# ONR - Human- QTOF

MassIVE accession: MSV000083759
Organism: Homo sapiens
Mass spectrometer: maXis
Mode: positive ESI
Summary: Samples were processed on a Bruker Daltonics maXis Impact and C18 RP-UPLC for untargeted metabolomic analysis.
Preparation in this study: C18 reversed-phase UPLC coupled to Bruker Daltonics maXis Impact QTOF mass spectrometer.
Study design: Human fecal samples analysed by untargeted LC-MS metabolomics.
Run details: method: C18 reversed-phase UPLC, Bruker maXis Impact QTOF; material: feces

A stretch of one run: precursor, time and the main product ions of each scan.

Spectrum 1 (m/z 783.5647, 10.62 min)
783.5643	100
781.1917	3
101.0606	1
780.5240	1
781.5384	1
713.5219	1

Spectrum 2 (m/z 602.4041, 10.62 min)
602.4037	100
255.2325	4
227.2027	4
123.0450	1
599.4742	1
199.1683	1
131.0726	1
181.0863	1
167.0740	1
600.4580	1
599.3983	1
600.5001	1
197.0808	1
600.4011	1

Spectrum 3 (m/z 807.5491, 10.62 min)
807.5491	100
804.5932	11
803.5916	7
805.5929	5
101.0602	2
806.0384	1
171.1394	1
747.5353	1
309.2824	1
115.0733	1
669.4989	1
227.2056	1
805.0193	1

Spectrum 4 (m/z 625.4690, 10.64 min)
622.0328	100
625.4699	77
623.0358	24
540.0096	14
477.9929	6
558.0207	4

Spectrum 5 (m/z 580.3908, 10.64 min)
580.3908	100
578.6647	4
255.2338	3
296.2612	3
282.2806	2
324.2964	2
310.3125	2
227.2026	2
577.4533	1
577.3904	1
280.2671	1
299.3069	1
327.3347	1
295.2761	1

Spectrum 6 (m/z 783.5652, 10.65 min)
783.5648	100
781.1960	2
780.5264	1
781.5579	1
781.5988	1
781.4853	1
101.0584	1
227.2024	1
781.0259	1
782.0039	1
780.0166	1

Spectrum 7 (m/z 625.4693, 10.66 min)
625.4696	100
622.0332	16
623.0358	4
540.0099	2
477.9928	1
558.0212	1

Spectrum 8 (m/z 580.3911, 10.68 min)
580.3909	100
282.2791	7
578.6599	6
296.2616	5
577.3971	3
310.3116	3
255.2331	2
324.2935	2
578.4016	2
283.2847	2
117.0915	2
341.3124	1
233.1778	1
295.2777	1

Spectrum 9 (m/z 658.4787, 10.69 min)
173.1543	100
115.1120	50
655.4793	45
117.0907	35
231.1971	28
311.2210	25
369.2653	22
429.2868	21
487.3279	19
81.0316	18
421.2705	17
656.4836	17
576.4625	17
174.1599	16

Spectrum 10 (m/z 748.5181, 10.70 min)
748.5168	100
745.5222	2
689.5004	2
157.1223	1
629.4822	1
669.4685	1
746.5266	1
746.9880	1
687.5183	1
669.9639	1
690.5019	1

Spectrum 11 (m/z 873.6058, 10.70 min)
873.6066	100
871.6161	3
822.5515	2
823.0530	2
117.0913	1
175.1347	1
823.5607	1
872.0804	1

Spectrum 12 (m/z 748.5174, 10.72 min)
748.5176	100
745.5225	2
746.5302	2
689.5005	1
669.4686	1
157.1225	1
227.2041	1

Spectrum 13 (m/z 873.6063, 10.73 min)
873.6067	100
871.6168	2
822.5560	1
872.0743	1
823.0565	1
117.0911	1
233.1761	1

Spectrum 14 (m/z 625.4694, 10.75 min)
622.0328	100
625.4694	45
623.0359	26
540.0095	11
477.9915	4

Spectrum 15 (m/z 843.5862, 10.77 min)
843.5859	100
840.6290	3
685.4550	3
589.3589	2
617.3914	2
839.6273	2
841.5930	2
701.4543	2
686.4518	1
702.4414	1
840.5490	1
842.0536	1
448.3225	1
101.0591	1

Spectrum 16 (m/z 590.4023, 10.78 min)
590.4023	100
587.4166	5
587.5622	2
587.4968	1
588.4217	1
310.3124	1
588.4969	1
175.1340	1
588.5522	1
447.2903	1
496.3362	1

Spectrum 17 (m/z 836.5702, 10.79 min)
836.5693	100
101.0602	2
749.0165	2
833.5668	2
227.2017	2
255.2360	1
834.5630	1
749.5240	1
115.0755	1
117.0915	1
775.5452	1
748.5209	1
175.1319	1
835.0534	1

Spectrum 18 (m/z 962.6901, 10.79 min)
962.6896	100
961.1509	5
960.6537	4

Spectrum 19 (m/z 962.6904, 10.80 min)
962.6892	100
961.1547	6
960.6504	6
874.6135	2

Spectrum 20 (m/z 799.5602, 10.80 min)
799.5588	100
545.3343	4
573.3646	4
641.4234	2
797.5731	2
657.4242	2
798.0204	1
797.5222	1
574.3686	1
796.6051	1
546.3392	1
795.5756	1
575.3713	1
796.5403	1

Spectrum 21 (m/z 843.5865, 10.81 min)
843.5858	100
701.4505	16
685.4534	13
702.4517	6
686.4528	3
841.5894	3
840.6324	2
677.5205	2
513.3400	2
373.1883	2
703.4518	2
839.6285	2
687.4531	2
469.3149	1

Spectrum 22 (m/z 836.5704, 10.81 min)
836.5704	100
101.0604	3
227.2014	2
834.5695	2
833.5881	2
255.2319	2
115.0751	1
749.0172	1
833.0580	1
349.1883	1
835.0593	1
117.0945	1
715.5520	1
775.5400	1

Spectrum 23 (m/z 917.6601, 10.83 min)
917.6602	100
255.2338	1
227.2018	1
256.2377	1

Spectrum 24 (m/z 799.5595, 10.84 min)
799.5598	100
641.4250	6
657.4246	5
545.3331	3
797.5840	2
658.4286	2
573.3683	2
798.0256	2
797.5278	2
796.6030	2
642.4257	1
796.5392	1
795.5560	1
213.0741	1

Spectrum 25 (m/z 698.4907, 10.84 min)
698.4911	100
414.3026	2
669.4807	2
695.5128	1
696.5076	1
695.4716	1
415.3083	1
339.2734	1
670.4887	1
427.2564	1
215.1821	1
695.9683	1
287.1973	1
227.2027	1

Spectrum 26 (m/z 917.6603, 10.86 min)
917.6607	100
255.2348	1
227.2017	1
256.2382	1

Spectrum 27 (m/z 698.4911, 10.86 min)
698.4910	100
669.4838	1
414.3055	1
695.5096	1
670.4838	1
173.1552	1
695.4712	1
696.4697	1

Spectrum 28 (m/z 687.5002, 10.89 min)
173.1547	100
115.1121	39
684.5150	29
685.5228	21
117.0906	18
429.2866	18
371.2444	15
683.9709	15
231.1981	15
369.2644	11
311.2243	11
543.3900	10
487.3280	10
684.9685	9

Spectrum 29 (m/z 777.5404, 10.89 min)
777.5405	100
157.1231	2
775.5693	2
717.5342	2
698.4894	1
131.1056	1
776.0183	1
774.5762	1
698.9885	1
73.0655	1
718.5542	1
657.5099	1
99.0821	1
774.5146	1

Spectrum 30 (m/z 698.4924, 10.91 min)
698.4918	100
695.5061	1
173.1545	1
669.4857	1
414.3022	1

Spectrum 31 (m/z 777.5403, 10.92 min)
777.5392	100
775.5694	1
157.1238	1
698.4950	1
717.5330	1
776.0190	1
774.5750	1

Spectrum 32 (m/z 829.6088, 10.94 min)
829.6088	100
227.2026	1
255.2353	1

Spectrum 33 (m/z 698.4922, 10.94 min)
698.4917	100
695.5142	1
173.1550	1

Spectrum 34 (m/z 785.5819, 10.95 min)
785.5819	100

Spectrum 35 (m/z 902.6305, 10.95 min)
902.6293	100
899.6500	11
900.6549	8
175.1350	2
117.0917	1
186.1284	1
900.5427	1

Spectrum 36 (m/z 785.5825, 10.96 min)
785.5826	100

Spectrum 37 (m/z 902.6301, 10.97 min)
902.6302	100
899.6544	7
900.6548	5
175.1347	1
117.0908	1
233.1752	1
901.1240	1

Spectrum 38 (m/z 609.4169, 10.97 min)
609.4157	100
607.4127	2
283.2655	1
607.4622	1
117.0909	1
606.3968	1
311.3019	1
606.4344	1
282.2837	1
299.3079	1
175.1349	1
607.3517	1
123.0385	1
313.2026	1

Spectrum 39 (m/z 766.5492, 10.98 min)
227.2025	100
255.2340	99
256.2376	21
228.2066	18
157.1236	15
763.5248	9
199.1715	8
283.2651	8
215.1658	4

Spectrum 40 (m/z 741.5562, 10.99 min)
741.5557	100
739.5457	1
698.4900	1

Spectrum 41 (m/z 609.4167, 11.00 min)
609.4171	100
607.4083	2
283.2629	1
606.4224	1
117.0925	1
175.1353	1
282.2831	1
195.1006	1

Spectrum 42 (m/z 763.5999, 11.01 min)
255.2341	100
227.2024	88
228.2065	15
256.2373	15
283.2668	12
157.1237	9
199.1729	7
761.5231	6

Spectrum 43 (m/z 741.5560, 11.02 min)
741.5560	100

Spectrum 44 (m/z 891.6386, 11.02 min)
117.0920	100
175.1339	84
233.1774	64
186.1259	43
291.2213	26
889.6407	25
313.1999	20
888.6148	17
429.2849	16
81.0320	16
118.0952	15
865.6049	13
888.1166	13
331.2159	12

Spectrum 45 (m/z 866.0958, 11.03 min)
866.0948	100
864.5952	7
863.5919	6
101.0606	4
863.5300	2
862.6122	2
785.5916	1
803.5861	1
804.5932	1
779.0445	1
217.1476	1
864.0759	1
863.3904	1
489.3134	1

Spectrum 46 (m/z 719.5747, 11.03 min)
227.2030	100
255.2346	97
228.2060	18
256.2394	17
199.1709	8
283.2660	7
717.4799	4

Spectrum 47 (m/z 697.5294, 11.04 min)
697.5300	100
695.4721	2
695.9664	2
414.3044	2
201.1650	1
339.2735	1
694.9656	1

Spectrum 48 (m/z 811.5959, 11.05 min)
811.5984	100
131.1082	4
727.5145	4
807.5724	3
808.0798	3
728.0179	3
808.5665	3
809.5455	2
726.5079	2
741.5577	2
189.1510	2
728.5292	1
199.1724	1
809.0696	1

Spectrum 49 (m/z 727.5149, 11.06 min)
727.5140	100
725.5012	2
724.4959	2
725.1525	2
724.9917	1
724.8214	1
725.8217	1
725.9832	1

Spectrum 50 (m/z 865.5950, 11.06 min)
865.5951	100
863.5918	9
101.0593	4
115.0752	2
822.5786	2
823.0868	2
864.0672	1
803.5516	1
863.0646	1
227.2057	1

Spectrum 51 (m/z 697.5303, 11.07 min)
697.5301	100

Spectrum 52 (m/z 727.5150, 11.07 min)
727.5145	100
725.4980	2
724.4890	1
115.1126	1
725.1636	1
173.1544	1
725.8340	1
725.0010	1
725.5689	1

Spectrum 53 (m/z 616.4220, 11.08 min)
616.4229	100
540.0104	18
477.9962	8
475.9980	8
558.0236	6
577.4241	6
393.9751	5
455.9927	4
415.9773	4
413.9803	3
331.9593	3
614.0811	3
614.9147	3
613.4268	2

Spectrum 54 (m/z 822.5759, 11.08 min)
822.5757	100
821.0331	2
820.6053	2
819.6006	2
819.5422	2
820.5422	2
131.1076	1
820.0491	1
73.0653	1
189.1489	1
758.5394	1
157.1248	1
757.5621	1
819.0470	1

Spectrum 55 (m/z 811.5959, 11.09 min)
811.6007	100
808.0677	17
807.5670	14
727.5151	8
808.5666	6
728.0187	6
131.1071	4
809.5500	4
809.0697	4
728.5146	3
73.0659	3
810.0464	2
726.5037	2
327.2131	2

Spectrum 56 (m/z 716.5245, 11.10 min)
173.1553	100
115.1134	66
713.5010	58
227.2033	49
414.3040	43
255.2329	39
712.9919	31
714.5143	24
117.0909	24
231.1974	22
369.2634	18
339.2710	18
429.2873	16
487.3263	14

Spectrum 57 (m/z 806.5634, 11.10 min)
806.5621	100
803.6126	3
727.5109	3
157.1250	1
745.5673	1
131.1092	1
746.5667	1
804.6136	1
803.5206	1
199.1723	1
804.5238	1
685.5484	1
728.0027	1
804.0154	1

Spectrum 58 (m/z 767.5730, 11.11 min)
767.5727	100
764.0273	7
764.5272	5
765.5292	4
765.0309	3
727.5167	3
763.5065	1
728.0176	1
764.6418	1
766.0143	1
719.0115	1
726.5032	1
109.0988	1
311.2948	1

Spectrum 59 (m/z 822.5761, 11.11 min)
822.5751	100
820.5472	3
819.5969	3
820.6093	2
821.0308	1
820.0444	1
189.1504	1
255.2343	1
157.1216	1

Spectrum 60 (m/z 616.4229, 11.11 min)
616.4225	100
540.0106	28
558.0220	11
393.9757	11
477.9948	10
475.9986	9
577.4165	6
415.9791	6
455.9983	6
613.5043	6
614.4109	5
413.9768	5
351.9679	5
614.0745	4

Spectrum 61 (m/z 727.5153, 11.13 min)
727.5151	100
724.5499	3
725.5414	1
725.5064	1
173.1563	1
725.1625	1
724.4951	1

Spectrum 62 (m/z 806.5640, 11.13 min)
806.5627	100
727.5142	2
803.6071	2
804.6174	1
157.1241	1
728.0119	1
745.5710	1
802.6053	1
685.5375	1
728.5256	1

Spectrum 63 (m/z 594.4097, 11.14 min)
594.4069	100
555.4409	8
592.5419	6
591.3774	5
591.4540	3
591.4299	3
251.1268	2
556.4594	2
123.0405	2
531.4487	2
197.0840	2
310.3158	2
591.3076	2

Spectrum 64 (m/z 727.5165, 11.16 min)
727.5164	100
724.5493	4
725.5549	1
725.4973	1
723.5513	1
173.1566	1
725.1616	1
725.8283	1

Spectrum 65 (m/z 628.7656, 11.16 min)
628.7662	100
255.2347	6
227.2029	5
594.7283	2
256.2406	1
625.4980	1
625.4069	1
625.3111	1
181.0861	1
626.3146	1
626.5087	1
595.7243	1
117.0922	1
228.2110	1

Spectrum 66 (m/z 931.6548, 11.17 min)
931.6539	100
117.0905	2
929.6282	2
930.1155	1
880.6060	1
902.6369	1
233.1757	1
895.6138	1
175.1342	1
928.6162	1

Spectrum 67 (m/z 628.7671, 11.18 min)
628.7662	100
255.2373	3
227.2027	2
117.0929	1
625.4146	1
625.4894	1
283.2646	1
175.1344	1
625.3111	1
594.7307	1
595.0633	1
626.4485	1
233.1769	1

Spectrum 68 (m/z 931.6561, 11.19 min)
931.6555	100
117.0918	1
175.1344	1
929.6924	1
929.6291	1
186.1260	1
929.5768	1

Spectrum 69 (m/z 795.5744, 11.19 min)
157.1252	100
792.5403	92
793.0456	53
793.5468	43
792.0247	38
429.2923	21
206.1420	19
117.0932	17
791.5331	16
99.0821	14
727.5186	14
273.2089	14
794.0508	12
81.0312	10

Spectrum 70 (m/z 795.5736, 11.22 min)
792.5312	100
793.0475	99
792.0264	95
157.1242	45
793.5618	44
791.5381	18
215.1666	16
99.0811	15
794.0674	13
429.2870	11
353.2393	10
371.2487	9
175.1334	9
81.0331	9

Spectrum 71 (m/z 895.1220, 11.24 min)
895.1212	100
892.6248	4
891.6361	3
893.6085	3
101.0618	3
807.5667	1
831.6119	1
807.0583	1
217.1474	1
892.1058	1
102.0670	1
806.5612	1

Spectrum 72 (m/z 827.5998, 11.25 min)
827.5958	100
545.3369	5
825.6304	4
824.0667	3
601.4132	3
823.5636	2
825.5565	2
825.0713	2
573.3760	2
748.0042	2
826.0713	2
157.1252	1
824.5278	1
825.7130	1

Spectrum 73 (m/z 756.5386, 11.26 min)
756.5386	100
754.5125	2
753.5034	2
727.5206	2
754.8483	2
755.0350	1
173.1564	1
728.5396	1
728.0220	1
754.1727	1
753.5806	1
725.4884	1
754.9933	1
590.4773	1

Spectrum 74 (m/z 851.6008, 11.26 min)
851.6008	100
770.0150	2
849.6458	1
769.5111	1
850.0880	1
806.5832	1
848.5811	1
189.1523	1
847.5905	1
821.5471	1
849.5958	1
681.5526	1

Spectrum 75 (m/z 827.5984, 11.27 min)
827.5991	100
825.6132	6
825.5601	3
545.3354	3
824.5754	3
823.5830	3
826.0568	2
669.4694	2
685.4659	2
784.5512	2
824.0711	2
825.0734	2
157.1310	2
823.6403	2

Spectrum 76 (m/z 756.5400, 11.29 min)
756.5394	100
754.5063	2
173.1572	1
725.4855	1
753.5198	1
754.1726	1
753.5756	1
754.0255	1
754.8369	1
755.0223	1

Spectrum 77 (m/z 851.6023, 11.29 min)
851.6021	100
131.1111	2
849.6147	1
681.5578	1
850.0893	1
848.5675	1
849.0653	1
222.1539	1
682.5532	1
849.5321	1
843.7973	1

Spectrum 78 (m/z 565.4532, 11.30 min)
565.4523	100
326.2752	4
563.3907	4
282.2803	3
310.3187	2
552.5428	2
563.3508	2
563.3101	1
562.4554	1
284.3004	1
299.3144	1
97.0635	1
124.0481	1
233.2284	1

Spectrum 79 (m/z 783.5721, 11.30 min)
783.5726	100
756.5436	9
501.3105	6
529.3474	5
781.5836	5
757.0496	4
780.5255	3
557.3754	3
780.0466	3
781.0312	3
612.4715	2
780.6015	2
779.9969	2
311.3036	2

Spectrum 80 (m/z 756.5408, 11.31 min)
756.5402	100
173.1579	1
115.1127	1
725.9946	1
754.5152	1
753.5072	1

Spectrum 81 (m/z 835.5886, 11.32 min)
835.5890	100
756.5453	4
833.5664	3
757.0472	2
99.0826	1
834.0762	1
832.5421	1
756.0426	1
757.5436	1
157.1250	1
758.0633	1
115.0735	1
833.0607	1
832.6556	1

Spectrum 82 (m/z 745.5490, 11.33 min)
173.1564	100
742.5316	66
742.0156	57
115.1134	55
743.0193	27
231.1985	25
371.2489	25
117.0937	24
429.2908	23
743.5620	18
174.1586	17
369.2604	15
487.3326	14
543.3898	11

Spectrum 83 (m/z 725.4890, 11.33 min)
725.4898	100
723.9848	12
723.4963	9
685.4434	6
723.7637	4
722.5112	3
672.1116	3
686.4631	3
311.3001	3
654.4417	2
673.4703	2
235.0979	2
424.7981	2
723.4230	2

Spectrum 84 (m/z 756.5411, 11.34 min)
756.5410	100
173.1561	1

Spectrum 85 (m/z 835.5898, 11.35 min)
835.5892	100
756.5364	4
757.0474	2
833.6207	2
833.5714	2
157.1252	1
834.0850	1
757.5448	1
175.1385	1
215.1651	1
832.5546	1
833.8943	1
131.1067	1

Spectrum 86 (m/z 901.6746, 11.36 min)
901.6746	100
255.2363	1
283.2714	1
227.2062	1

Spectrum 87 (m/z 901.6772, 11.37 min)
901.6774	100
902.1302	1
901.5269	1
900.6158	1

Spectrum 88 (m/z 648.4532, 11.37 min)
648.4514	100
614.4199	3
614.0890	2
608.4319	2
646.7715	2
646.5439	2
614.7454	2
645.4899	2
217.1128	2
137.0584	1
646.4683	1
645.4292	1
337.1572	1
628.7708	1

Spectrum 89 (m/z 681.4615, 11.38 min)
681.4606	100
679.4681	10
679.5350	6
311.2974	5
678.4950	4
227.2046	4
678.9718	2
312.3026	2
209.0812	2
283.2715	2
181.0866	2
191.0746	2
197.0809	2
678.4200	2

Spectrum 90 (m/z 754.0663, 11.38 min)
173.1577	100
752.5062	77
751.5056	64
751.5834	49
115.1133	39
214.1602	39
185.1387	36
231.2007	33
429.2908	25
750.5544	21
387.2767	20
691.4490	20

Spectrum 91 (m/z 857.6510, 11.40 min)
857.6514	100
858.1055	1
